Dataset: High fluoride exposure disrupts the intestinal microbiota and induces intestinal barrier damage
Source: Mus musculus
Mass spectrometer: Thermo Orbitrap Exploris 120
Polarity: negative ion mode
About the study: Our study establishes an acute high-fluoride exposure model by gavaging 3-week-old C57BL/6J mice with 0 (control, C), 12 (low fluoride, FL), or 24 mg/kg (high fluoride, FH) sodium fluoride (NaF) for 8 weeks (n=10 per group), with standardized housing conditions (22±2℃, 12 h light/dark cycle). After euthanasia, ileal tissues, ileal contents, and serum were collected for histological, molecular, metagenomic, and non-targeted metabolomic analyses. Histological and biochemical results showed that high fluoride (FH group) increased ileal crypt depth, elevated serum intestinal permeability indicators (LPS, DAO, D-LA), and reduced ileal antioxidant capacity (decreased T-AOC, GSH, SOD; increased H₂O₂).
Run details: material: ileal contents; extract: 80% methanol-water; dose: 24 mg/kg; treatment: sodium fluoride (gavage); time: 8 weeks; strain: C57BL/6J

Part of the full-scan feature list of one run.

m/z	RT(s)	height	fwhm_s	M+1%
619.3036	283	3.2e6	6	43
403.2480	283	1.1e6	1	-
649.3569	283	7.6e5	5	-
964.6099	283	7.6e5	3	-
137.8915	283	4.7e5	2	-
449.2540	283	1.0e6	2	-
593.3588	283	1.0e6	2	-
423.2733	283	9.7e5	2	-
469.2247	283	8.8e5	3	-
417.1935	283	8.4e5	9	-
465.3211	283	6.9e5	3	-
311.1680	283	6.7e5	7	-
578.2458	283	5.7e5	11	-
132.8998	283	5.3e5	4	-
594.2407	284	3.4e6	11	36
617.3299	284	2.5e6	2	-
476.2456	284	1.9e6	4	-
566.2740	284	1.5e6	3	-
471.2421	284	1.2e6	3	-
298.1161	284	1.2e6	4	-
124.5702	284	8.8e5	5	-
225.0611	284	8.6e5	66	-
601.2132	284	8.4e5	2	-
841.4579	284	7.4e5	2	-
199.9963	284	6.3e5	4	-
374.1993	284	4.8e5	5	-
161.0451	284	1.5e6	34	-
646.2177	284	1.0e6	2	-
513.2897	284	8.7e5	11	-
540.3340	284	7.6e5	8	-
236.0718	284	5.8e5	1	-
554.3474	284	3.2e6	2	-
305.1240	284	1.7e6	4	-
499.3289	284	1.7e6	6	-
289.6167	284	7.8e5	3	-
503.2969	284	7.7e5	7	-
534.2975	284	7.2e5	2	-
153.8682	284	5.5e5	10	-
494.2558	284	5.4e5	5	-
517.3173	285	3.0e6	2	43
296.1101	285	1.1e6	10	-
316.6319	285	7.7e5	5	-
527.2654	285	6.3e5	3	-
286.6033	285	6.2e5	8	-
532.3281	285	4.8e5	1	-
596.1961	285	4.7e5	2	-
600.2164	285	2.5e6	7	-
135.8945	285	9.8e5	11	-
498.3910	285	7.1e5	1	-
136.8913	285	2.9e6	11	-
485.2899	285	1.1e6	2	-
214.8588	285	8.7e5	2	-
516.2886	285	7.8e5	3	-
736.5139	285	4.5e5	1	-
325.2011	285	4.5e5	10	-
877.5817	285	2.4e6	2	63
505.1891	285	2.4e6	3	48
491.7552	285	1.5e6	3	-
524.2011	285	1.2e6	3	-
605.1144	285	9.5e5	3	-
90.2827	285	9.5e5	1	-
903.5472	285	4.6e5	4	-
473.3157	285	4.3e5	1	-
90.1714	286	1.8e6	2	-
629.3325	286	8.7e5	3	-
498.7434	286	8.7e5	4	-
434.2902	286	8.1e5	2	-
501.2523	286	7.9e5	3	-
112.8183	286	5.4e5	2	-
287.2222	286	5.4e5	6	-
155.8653	286	4.8e5	6	-
719.5086	286	3.5e6	2	44
702.8868	286	3.2e6	2	89
377.2321	286	2.7e6	5	25
543.2988	286	1.9e6	3	39
413.1622	286	1.7e6	2	28
217.8534	286	1.5e6	9	-
117.0190	286	6.6e5	11	-
606.1177	286	6.6e5	1	-
661.2753	286	6.3e5	9	-
399.1637	286	5.2e5	2	-
501.7608	286	4.8e5	5	-
847.5107	286	4.4e5	1	-
351.2143	286	4.4e5	5	-
115.9204	286	3.0e6	8	-
523.2002	286	3.0e6	3	-
627.3519	286	2.7e6	2	41
349.2140	286	1.4e6	3	-
721.5215	286	1.2e6	2	-
553.1932	286	8.0e5	4	-
596.2193	286	6.0e5	2	-
446.2889	286	5.8e5	2	-
461.2887	286	4.6e5	5	-
193.0348	286	4.3e5	2	-
490.2564	287	1.1e6	4	-
413.1805	287	1.0e6	2	-
745.2524	287	6.9e5	2	57
492.7561	287	5.8e5	3	-
691.2672	287	5.4e5	1	-
393.2640	287	5.1e5	3	-
677.3521	287	5.0e5	3	-
218.8518	287	4.9e5	3	-
343.2113	287	4.4e5	7	-
405.2463	287	4.3e5	3	-
372.1838	287	1.1e6	6	-
525.2159	287	1.1e6	3	-
543.2626	287	8.4e5	6	-
294.6005	287	5.6e5	3	-
486.3431	287	5.3e5	3	-
869.5760	287	2.8e6	2	54
437.1622	287	1.3e6	4	36
279.7664	287	7.6e5	10	-
570.3410	287	5.6e5	5	-
468.2605	287	5.5e5	3	-
498.1851	287	4.5e5	1	-
431.1735	287	4.3e5	2	-
476.3006	287	3.0e6	2	31
962.5976	287	2.1e6	2	60
563.2297	287	1.3e6	2	34
439.1777	287	1.0e6	5	34
387.2394	287	8.8e5	24	-
317.6397	287	7.7e5	8	-
421.2589	287	5.6e5	2	-
439.2685	287	5.3e5	2	-
671.3348	287	5.1e5	5	-
487.2348	287	4.6e5	3	-
328.2203	287	4.4e5	3	-
960.6208	288	1.2e6	2	-
596.1961	288	4.9e5	1	-
236.0718	288	4.4e5	5	-
654.2729	288	1.8e6	2	50
112.9853	288	9.2e5	10	-
574.2950	288	8.0e5	2	65
528.7735	288	5.7e5	2	-
633.3264	288	7.1e5	3	60
433.2588	288	4.9e5	2	-
287.6109	288	1.0e6	10	-
473.3261	288	9.5e5	2	39
607.4194	288	6.1e5	6	-
459.2737	288	5.8e5	2	-
382.1684	288	5.7e5	2	-
467.2650	288	4.4e5	1	-
347.6392	288	4.3e5	6	-
295.6084	289	3.3e6	11	-
396.1837	289	2.6e6	2	28
939.4933	289	2.5e6	2	57
496.1081	289	1.4e6	2	31
766.8666	289	9.2e5	2	66
492.2266	289	7.1e5	5	-
459.1786	289	6.0e5	2	-
511.2724	289	5.9e5	7	-
432.1597	289	4.8e5	2	-
413.2171	289	7.0e5	3	-
975.4719	289	6.4e5	2	64
128.0099	289	6.3e5	9	-
289.6169	289	6.2e5	6	-
895.4795	289	5.7e5	2	-
449.2895	289	5.2e5	3	-
659.3065	289	4.2e5	2	-
488.2679	289	1.5e6	9	-
615.3162	289	9.6e5	2	33
302.5979	289	9.0e5	9	-
129.0554	289	6.6e5	8	-
487.3056	290	3.1e6	3	28
297.6143	290	2.6e6	11	16
285.2064	290	2.0e6	4	14
924.6187	290	2.0e6	2	52
525.2510	290	1.9e6	6	32
556.2948	290	1.3e6	2	83
926.6310	290	1.2e6	3	44
243.1595	290	1.0e6	3	-
495.2961	290	8.5e5	3	-
495.3321	290	6.2e5	4	-
289.1204	290	2.0e6	11	-
690.3303	290	1.1e6	5	-
400.2686	290	9.6e5	3	-
113.0241	290	4.2e5	8	-
234.8193	290	1.1e6	10	-
655.4037	290	7.1e5	3	-
538.3194	290	2.0e6	3	31
492.2726	290	1.1e6	12	-
467.3000	290	6.0e5	8	-
659.3423	291	2.1e6	3	44
498.2254	291	7.5e5	3	-
691.3330	291	7.4e5	4	-
523.2546	291	6.2e5	4	-
545.3134	291	5.6e5	4	-
890.5622	291	5.3e5	1	-
411.1835	291	4.5e5	5	-
561.3062	291	4.3e5	2	-
731.2722	291	2.5e6	3	50
70.1503	291	1.3e6	3	-
478.3156	291	1.1e6	3	-
612.7935	291	8.0e5	2	78
479.3181	291	6.0e5	2	-
667.3234	291	5.3e5	2	-
70.2618	291	4.9e5	2	-
193.0866	291	4.7e5	3	-
924.5459	291	1.4e6	2	55
588.3087	291	1.3e6	2	29
391.2842	291	1.2e6	3	18
799.5687	291	1.1e6	2	47
617.3311	291	9.4e5	3	-
944.6235	291	8.4e5	1	66
434.2027	291	7.8e5	2	-
482.7230	291	7.2e5	2	-
783.5758	291	7.1e5	2	54
547.3262	291	6.1e5	3	-
763.4990	291	4.6e5	2	-
469.1374	291	4.2e5	1	-
573.2865	292	1.5e6	3	55
407.1838	292	7.5e5	2	19
944.5189	292	5.4e5	3	68
743.4200	292	5.1e5	2	67
489.1424	292	4.2e5	2	-
593.3682	292	8.2e5	3	-
293.1753	292	6.8e5	2	-
477.3213	292	6.4e5	3	-
309.2064	292	1.2e6	2	18
689.3350	292	9.1e5	3	-
316.7783	292	8.6e5	8	35
607.3467	292	7.5e5	3	42
491.1040	292	5.6e5	3	-
207.9937	292	5.2e5	2	-
479.3379	292	5.2e5	6	-
379.2478	292	4.3e5	4	-
958.6029	292	3.9e6	3	56
506.3476	292	3.6e6	2	34
777.4775	292	2.5e6	3	42
311.2221	292	2.2e6	3	21
797.5558	292	2.2e6	3	54
637.3573	292	8.0e5	3	-
651.3727	292	5.8e5	8	-
255.1595	292	4.4e5	2	-
197.8075	293	2.2e6	10	-
195.8104	293	1.8e6	10	-
473.2519	293	1.4e6	1	-
871.5750	293	1.2e6	2	58
553.1941	293	1.1e6	1	-
199.8046	293	1.1e6	10	-
605.1140	293	1.1e6	1	51
423.2739	293	9.1e5	1	-
702.8872	293	8.5e5	1	109
847.5111	293	8.0e5	1	-
521.2048	293	6.8e5	1	-
491.7550	293	6.7e5	2	-
467.3107	293	6.5e5	10	-
527.2668	293	6.5e5	3	-
200.8583	293	6.0e5	8	-
499.1088	293	5.3e5	2	-
535.2539	293	4.5e5	2	-
884.5334	293	4.3e5	1	-
505.1888	293	3.3e6	2	41
468.2593	293	2.4e6	2	30
343.2479	293	1.5e6	2	26
661.3576	293	1.1e6	2	57
797.4497	293	8.6e5	1	-
635.3432	293	6.3e5	2	-
90.1714	293	6.1e5	1	-
606.2723	293	4.9e5	2	-
636.3460	293	4.6e5	1	-
717.4933	293	4.4e5	1	-
688.3353	293	3.1e6	4	-
703.8938	293	2.0e6	1	65
471.3103	293	2.0e6	1	39
359.1886	293	1.9e6	15	-
849.5247	293	1.5e6	1	-
607.1293	293	1.3e6	2	-
475.2658	293	8.2e5	1	-
360.2747	293	5.0e5	3	-
501.2617	294	3.6e6	5	44
960.6174	294	3.4e6	1	69
315.2533	294	3.3e6	1	18
779.4921	294	1.7e6	1	41
90.3953	294	1.6e6	1	-
568.3306	294	1.5e6	6	35
799.4656	294	1.5e6	3	-
879.5984	294	1.4e6	1	-
939.5840	294	1.4e6	1	-
426.3211	294	6.8e5	1	-
519.2589	294	6.7e5	3	-
311.1854	294	4.8e5	1	-
886.5504	294	1.2e6	1	-
410.2874	294	1.2e6	4	-
869.5744	294	1.0e6	4	-
807.4674	294	9.7e5	4	-
454.2464	294	9.2e5	1	-
460.3048	294	8.1e5	2	-
522.2526	294	1.6e6	7	-
237.1126	294	1.0e6	4	-
113.3220	294	9.8e5	2	-
116.9207	294	8.7e5	5	-
117.9284	294	3.6e6	16	-
523.2203	294	1.8e6	4	-
505.2099	294	1.7e6	4	-
909.0447	294	1.6e6	4	-
933.4996	294	1.4e6	4	-
377.1989	294	8.7e5	4	-
101.8206	294	5.2e5	3	-
203.8941	295	2.8e6	3	-
90.9536	295	1.8e6	3	-
204.1449	295	1.6e6	3	-
203.8875	295	1.0e6	4	-
814.9491	295	1.3e6	1	-
818.6257	295	9.8e5	3	-
696.9047	295	1.4e6	3	-
239.0592	295	7.5e5	4	-
498.3132	295	6.2e5	3	-
510.2081	295	5.8e5	2	-
527.2195	296	2.8e6	4	-
102.9317	296	1.2e6	3	-
401.1797	296	9.3e5	5	-
856.5936	296	9.2e5	2	-
133.9232	296	6.6e5	2	-
204.0189	296	4.9e5	1	-
893.5747	296	8.0e5	2	-
800.4706	296	5.9e5	3	-
129.0191	296	5.1e5	31	-
448.3060	296	1.1e6	2	-
113.3223	296	9.8e5	3	-
697.9060	296	6.5e5	2	-
401.1997	297	3.1e6	6	-
909.5494	297	1.7e6	4	93
706.4064	297	1.3e6	4	-
922.5703	297	1.0e6	5	-
895.5920	297	8.9e5	3	-
934.5014	297	8.4e5	4	-
502.2621	297	8.1e5	2	-
569.3326	297	4.3e5	3	-
837.5488	297	3.0e6	4	54
179.0557	297	1.2e6	68	-
594.3057	297	9.9e5	3	-
536.2995	297	8.9e5	3	-
495.2954	297	5.6e5	2	-
113.9260	297	4.4e5	1	-
915.4883	297	1.5e6	4	85
723.5411	297	9.0e5	2	-
831.4713	297	8.5e5	2	48
499.7513	297	8.4e5	2	-
607.1294	297	2.0e6	2	51
693.2833	297	1.6e6	2	57
475.2671	297	1.3e6	8	35
465.3216	297	1.1e6	3	-
555.2104	297	8.4e5	8	-
877.5821	297	6.6e5	1	73
923.5788	297	4.2e5	1	-
745.2516	298	1.2e6	2	-
487.3052	298	1.0e6	3	-
406.2668	298	7.0e5	6	-
347.2063	298	6.8e5	1	-
317.6399	298	6.2e5	6	-
343.2481	298	5.9e5	3	-
88.8421	298	5.3e5	2	-
661.2755	298	4.5e5	6	-
557.2054	298	4.2e5	1	-
643.3107	298	2.1e6	3	45
469.2952	298	1.6e6	3	37
735.5030	298	1.4e6	2	-
471.2416	298	7.0e5	6	28
621.3631	298	5.9e5	2	38
496.2730	298	1.7e6	7	-
512.3035	298	1.4e6	5	25
525.2701	298	1.1e6	2	34
491.2096	298	1.1e6	3	44
298.1156	298	7.4e5	7	-
296.1101	298	7.3e5	8	-
449.2538	298	7.2e5	3	28
402.2030	298	6.7e5	5	-
287.6111	298	6.7e5	5	35
649.1952	298	5.3e5	2	-
316.6319	298	5.3e5	7	-
591.1344	298	4.9e5	2	-
484.7649	298	4.5e5	2	-
783.5764	299	3.9e6	2	60
492.7623	299	2.3e6	3	44
427.1416	299	1.5e6	2	29
525.3027	299	1.4e6	10	-
797.5566	299	8.8e5	3	64
509.2207	299	7.9e5	3	43
719.5083	299	7.8e5	3	36
313.2378	299	7.2e5	5	-
474.2852	299	6.6e5	4	-
598.2134	299	6.1e5	3	-
363.1932	299	5.0e5	2	-
518.3475	299	1.1e6	3	26
596.3618	299	7.3e5	3	50
479.2653	299	6.8e5	5	-
539.2151	299	5.7e5	3	-
427.2610	299	5.4e5	2	36
425.3009	299	4.5e5	2	-
316.7783	299	7.9e5	3	34
302.5980	299	6.0e5	8	-
594.2403	299	1.6e6	24	29
305.1239	299	1.1e6	12	38
234.8194	299	8.9e5	3	-
277.7695	299	5.7e5	4	-
409.3171	299	5.6e5	3	-
609.3634	300	9.4e5	3	42
763.4260	300	7.1e5	3	58
495.3318	300	6.2e5	3	35
